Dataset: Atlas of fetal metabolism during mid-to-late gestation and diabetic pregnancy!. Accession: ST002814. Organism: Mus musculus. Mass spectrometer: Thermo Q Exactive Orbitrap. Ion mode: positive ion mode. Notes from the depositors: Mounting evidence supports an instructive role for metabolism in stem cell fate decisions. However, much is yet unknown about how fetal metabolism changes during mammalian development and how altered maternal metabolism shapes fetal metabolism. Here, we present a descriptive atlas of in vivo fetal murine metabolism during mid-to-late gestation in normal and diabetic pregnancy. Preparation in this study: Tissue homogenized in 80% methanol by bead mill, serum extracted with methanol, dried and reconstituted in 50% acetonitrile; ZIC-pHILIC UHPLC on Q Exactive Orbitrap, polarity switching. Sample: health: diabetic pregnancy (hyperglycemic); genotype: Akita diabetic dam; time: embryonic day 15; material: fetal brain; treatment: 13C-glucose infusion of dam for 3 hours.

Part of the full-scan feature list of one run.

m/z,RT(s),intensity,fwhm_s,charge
212.013,21,6.0e4,68,-
144.138,21,4.5e3,58,-
213.132,24,4.4e3,41,-
366.209,28,4.9e3,62,-
230.117,28,4.2e3,61,-
211.143,28,4.1e3,58,-
212.130,38,5.2e4,38,-
213.015,38,4.0e3,48,-
140.070,38,4.0e3,27,-
385.145,38,3.9e3,31,-
236.080,45,4.1e3,54,-
196.016,49,1.7e4,31,-
215.138,49,5.2e3,44,-
190.116,49,4.5e3,21,-
211.096,49,4.0e3,54,-
154.990,52,3.3e4,34,-
422.182,52,5.0e3,34,-
426.162,52,4.8e3,20,-
309.179,52,4.8e3,54,-
146.117,52,4.1e3,34,-
218.110,52,4.0e3,38,-
212.059,55,6.9e4,21,1
212.070,55,1.1e4,44,-
243.137,55,1.1e4,61,-
240.122,55,4.5e3,51,-
210.072,59,4.1e3,31,-
212.139,62,9.7e3,37,-
104.074,62,5.7e3,58,-
399.211,62,4.8e3,37,-
144.080,62,4.4e3,24,-
91.054,65,5.8e3,23,-
135.116,69,5.7e3,24,-
141.065,69,5.1e3,41,-
126.052,69,4.7e3,38,-
241.144,69,3.9e3,27,-
262.123,72,6.1e3,65,-
234.172,72,5.2e3,27,-
224.091,72,4.7e3,38,-
212.177,76,7.0e4,20,-
212.126,79,5.9e4,10,-
126.079,85,2.6e5,21,-
834.525,85,2.2e5,15,-
808.511,85,1.9e5,21,-
876.556,85,1.8e5,12,-
431.233,85,1.5e5,18,-
792.586,88,2.2e5,32,-
744.553,88,2.1e5,26,-
854.567,88,2.0e5,35,-
90.066,88,1.9e5,23,-
89.729,88,1.7e5,18,-
293.190,91,2.5e5,15,-
89.842,91,2.5e5,23,-
304.247,91,2.4e5,35,-
87.399,91,2.2e5,21,-
86.727,91,1.5e5,12,-
716.520,91,1.4e5,18,-
435.393,91,1.4e5,17,-
78.615,91,1.4e5,17,-
89.953,91,1.4e5,15,-
444.330,94,2.6e5,23,-
726.503,94,2.4e5,23,-
452.394,94,2.3e5,17,-
767.606,94,2.2e5,23,-
306.299,94,2.2e5,20,-
331.247,94,2.1e5,17,-
299.257,94,2.1e5,26,-
296.294,94,2.0e5,26,-
153.090,94,1.9e5,50,-
224.200,94,1.8e5,23,-
81.617,94,1.8e5,23,-
280.199,94,1.8e5,14,-
570.455,94,1.7e5,17,-
376.340,94,1.7e5,26,-
270.278,94,1.7e5,23,-
78.391,94,1.6e5,17,-
512.414,94,1.6e5,17,-
87.511,94,1.3e5,15,-
212.200,97,2.4e5,26,-
294.206,97,2.0e5,26,-
450.378,97,1.8e5,20,-
118.065,97,1.8e5,15,-
390.320,97,1.6e5,20,-
84.731,97,1.4e5,17,-
256.154,97,1.3e5,32,-
486.291,97,1.2e5,15,-
86.059,97,1.0e5,23,-
341.315,100,2.5e5,35,-
269.210,100,2.3e5,14,-
254.247,100,2.3e5,23,-
210.185,100,2.2e5,20,-
196.169,100,2.2e5,26,-
424.362,100,2.1e5,26,-
70.065,100,2.0e5,29,-
391.283,100,1.9e5,21,-
71.085,100,1.9e5,17,-
561.675,100,1.8e5,23,-
316.211,100,1.3e5,17,-
483.487,103,2.6e5,17,-
526.291,103,2.4e5,17,-
226.216,103,2.3e5,20,-
